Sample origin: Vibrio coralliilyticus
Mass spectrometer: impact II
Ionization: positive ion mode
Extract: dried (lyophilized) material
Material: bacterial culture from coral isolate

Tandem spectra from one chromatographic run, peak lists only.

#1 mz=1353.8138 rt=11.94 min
450.2186 999
1353.8104 765
453.3318 390
902.5416 277
278.1335 264
451.2229 175
625.4157 172
452.2770 166
903.5449 146
712.4471 99
454.3347 98
411.3213 88
393.3106 77
260.1234 76
432.2074 69
311.2576 68
626.4194 53
453.2796 41

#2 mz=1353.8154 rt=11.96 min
450.2188 999
1353.8114 749
453.3312 415
902.5416 275
278.1342 265
451.2221 177
625.4166 161
903.5452 146
452.2769 141
411.3219 100
454.3357 99
712.4476 91
393.3109 83
311.2578 68
432.2075 65
260.1236 64
626.4189 53
713.4530 37

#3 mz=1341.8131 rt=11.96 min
450.2185 999
1341.8109 745
453.3318 401
902.5421 289
278.1341 273
625.4153 180
452.2764 174
451.2222 169
440.2770 165
903.5447 140
454.3354 107
411.3217 101
712.4483 96
393.3112 82
432.2083 75
434.2245 72
260.1236 72
299.2575 62

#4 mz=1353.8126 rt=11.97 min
450.2191 999
1353.8118 675
453.3321 415
902.5426 263
278.1338 241
451.2223 172
625.4172 168
452.2768 158
903.5462 135
411.3213 102
454.3356 100
712.4479 89
393.3116 75
260.1233 67
432.2089 65
311.2576 55
626.4203 55
904.5502 43

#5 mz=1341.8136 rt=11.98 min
450.2193 999
1341.8118 768
453.3326 414
902.5436 297
278.1347 282
452.2774 209
451.2233 188
625.4167 172
903.5441 152
440.2780 142
393.3118 113
411.3229 108
454.3351 105
260.1239 101
712.4498 81
432.2089 69
299.2588 65
311.2567 58

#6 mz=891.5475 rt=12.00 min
452.2773 999
440.2772 811
311.2580 703
299.2582 639
891.5458 336
453.2808 218
441.2809 160
300.2616 120
312.2612 119
216.0630 79
131.0815 63
280.2634 59
422.2665 49
268.2635 48
278.1353 45
155.0099 40
434.2677 38
128.0703 35

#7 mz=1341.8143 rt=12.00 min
450.2199 999
1341.8158 841
453.3326 384
452.2782 280
902.5449 272
278.1348 252
451.2220 171
440.2780 161
625.4170 150
903.5480 143
454.3358 103
393.3112 90
891.5471 86
712.4501 82
260.1236 81
411.3227 77
453.2801 70
1338.8236 67

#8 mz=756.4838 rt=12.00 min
452.2770 999
311.2579 635
453.2801 232
312.2614 142
434.2657 57
280.2641 40
273.1882 35
454.2841 33
155.0102 32
216.0638 30
237.2208 27

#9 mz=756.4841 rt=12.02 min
452.2776 999
311.2581 676
453.2807 218
312.2611 138
434.2673 63
454.2815 48
280.2645 48
155.0111 39
216.0646 34
237.2206 24
313.2656 21

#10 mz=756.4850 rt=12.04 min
452.2771 999
311.2580 726
453.2799 209
312.2621 114
434.2658 58
280.2642 46
155.0101 44
273.1884 35
454.2855 29
237.2215 26
216.0639 25
440.2776 23

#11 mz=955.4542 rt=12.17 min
955.4555 999
412.1046 254
503.1317 147
678.3288 118
485.1204 116
440.0990 115
953.4607 65
413.1071 48
679.3310 48
398.0895 43
765.3621 33
504.1349 31
650.3330 31
486.1258 26
441.1024 23
499.1355 21
112.0744 21
370.0944 20

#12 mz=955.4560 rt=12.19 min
955.4543 999
412.1035 270
503.1305 163
485.1201 128
678.3276 115
440.0988 114
953.4581 60
413.1060 56
398.0868 55
679.3317 50
765.3579 38
650.3325 36
504.1331 35
486.1233 30
370.0942 24
410.1082 22
441.1001 19
112.0748 18

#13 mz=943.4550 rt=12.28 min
943.4545 999
412.1036 202
503.1310 132
485.1193 95
666.3299 89
440.0988 77
941.4578 74
667.3283 40
504.1334 35
398.0893 35
753.3588 32
638.3333 32
413.1050 28

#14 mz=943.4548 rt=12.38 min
943.4528 999
412.1045 222
503.1308 139
666.3273 101
440.0982 100
485.1197 99
466.2902 81
941.4570 72
325.2722 71
667.3323 47
413.1044 44
398.0862 38
753.3611 36
467.2946 31
638.3317 30
504.1330 30
313.2726 21
112.0759 19

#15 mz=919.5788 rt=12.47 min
313.2733 999
466.2921 550
325.2736 456
454.2927 422
314.2771 203
919.5771 165
467.2965 122
455.2968 92
916.5600 88
326.2761 81
917.5601 68
216.0628 58
131.0807 57
278.1351 42
452.2778 33
86.0599 33
155.0098 32
128.0697 30

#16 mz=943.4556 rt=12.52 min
943.4534 999
412.1043 231
503.1313 109
440.0979 95
485.1217 95
666.3259 92
941.4644 77
413.1070 45
398.0874 42
313.2720 41
753.3605 38
667.3329 36
454.2933 34
504.1353 31
314.2784 29
455.2959 29
199.0152 28
441.0998 27

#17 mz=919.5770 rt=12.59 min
466.2922 999
325.2732 778
454.2920 718
313.2733 707
919.5734 342
467.2946 248
455.2967 153
326.2773 149
216.0625 148
314.2759 136
155.0096 68
916.5564 66
294.2794 55
917.5624 47
282.2781 47
436.2827 45
131.0817 44
405.2390 38

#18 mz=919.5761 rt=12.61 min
466.2920 999
325.2734 758
454.2919 725
313.2733 712
919.5751 336
467.2941 211
455.2949 185
326.2775 146
314.2763 126
216.0629 82
155.0098 53
436.2828 52
294.2773 48
393.2403 45
448.2817 42
282.2792 38
916.5601 32
917.5651 29

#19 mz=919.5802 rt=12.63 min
466.2924 999
454.2921 829
313.2735 788
325.2737 746
919.5770 340
467.2962 239
455.2959 175
326.2775 163
314.2769 160
216.0630 107
282.2787 65
294.2785 65
155.0098 53
448.2830 48
436.2820 46
405.2404 38
393.2392 37
198.0522 34

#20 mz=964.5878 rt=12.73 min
454.2927 999
313.2738 665
455.2962 220
314.2770 130
436.2831 48
339.2906 48
216.0629 44
393.2431 39
282.2795 39
456.3002 32
340.2929 27
964.5911 26
155.0099 22

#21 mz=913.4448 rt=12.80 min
913.4438 999
636.3188 164
503.1311 110
911.4443 102
485.1196 99
608.3207 92
637.3210 63
723.3522 40
339.2905 38
609.3251 32
695.3538 30
480.3084 24
486.1220 24
504.1313 21
199.0165 15
183.0208 15
112.0763 15
696.3571 14

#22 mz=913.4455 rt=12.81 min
913.4449 999
636.3170 160
503.1310 122
485.1215 114
608.3239 96
911.4467 88
637.3228 54
609.3260 36
723.3491 34
339.2895 31
695.3551 29
112.0757 27
486.1237 23
504.1324 19
183.0221 15

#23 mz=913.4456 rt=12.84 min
913.4420 999
636.3177 172
503.1320 118
485.1204 112
608.3230 107
911.4426 76
637.3199 64
723.3494 44
609.3253 39
112.0749 33
695.3532 27
504.1303 24
339.2874 24
486.1226 22
371.0803 19
421.2492 17
183.0205 16

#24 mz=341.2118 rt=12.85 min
341.2117 999
339.2890 303
95.0850 37
81.0690 34

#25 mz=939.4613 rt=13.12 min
939.4592 999
468.3092 234
327.2896 215
662.3342 152
469.3118 144
503.1311 143
937.4556 133
328.2935 125
485.1197 95
634.3369 83
663.3361 62
936.6140 39
749.3642 39
486.1244 37
470.3153 31
721.3697 30
504.1331 30
635.3412 28

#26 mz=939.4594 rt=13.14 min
939.4586 999
468.3078 294
327.2886 242
469.3116 184
328.2924 159
662.3354 133
503.1308 128
937.4522 110
485.1211 109
634.3372 71
663.3383 58
936.6088 56
470.3134 49
749.3655 43
635.3389 31
329.2954 31
504.1333 27
463.2602 26

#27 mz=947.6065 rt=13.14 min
480.3074 999
468.3076 806
339.2892 779
327.2892 766
947.6059 409
481.3118 242
469.3102 202
340.2934 183
328.2922 176
216.0629 113
308.2952 66
450.2962 62
155.0096 60
296.2941 60
407.2557 44
462.2966 40
482.3127 37
419.2559 37

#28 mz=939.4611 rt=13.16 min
939.4591 999
468.3077 255
327.2891 250
469.3123 169
328.2928 153
662.3342 142
503.1303 134
937.4587 112
485.1212 111
634.3385 85
663.3390 75
936.6115 66
470.3163 44
749.3653 36
937.6113 35
635.3416 33
480.3087 30
296.2963 28

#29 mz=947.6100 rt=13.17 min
480.3082 999
339.2893 859
468.3080 802
327.2893 772
947.6091 443
481.3113 245
340.2934 176
469.3117 170
328.2933 168
216.0634 120
308.2961 72
296.2952 65
155.0104 64
462.3008 50
419.2563 40
482.3164 37
198.0533 35
407.2557 29

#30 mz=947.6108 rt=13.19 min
480.3090 999
327.2899 775
339.2892 753
468.3079 749
947.6074 448
481.3110 259
469.3115 172
328.2937 151
340.2927 142
216.0622 94
155.0106 58
450.2964 49
308.2931 48
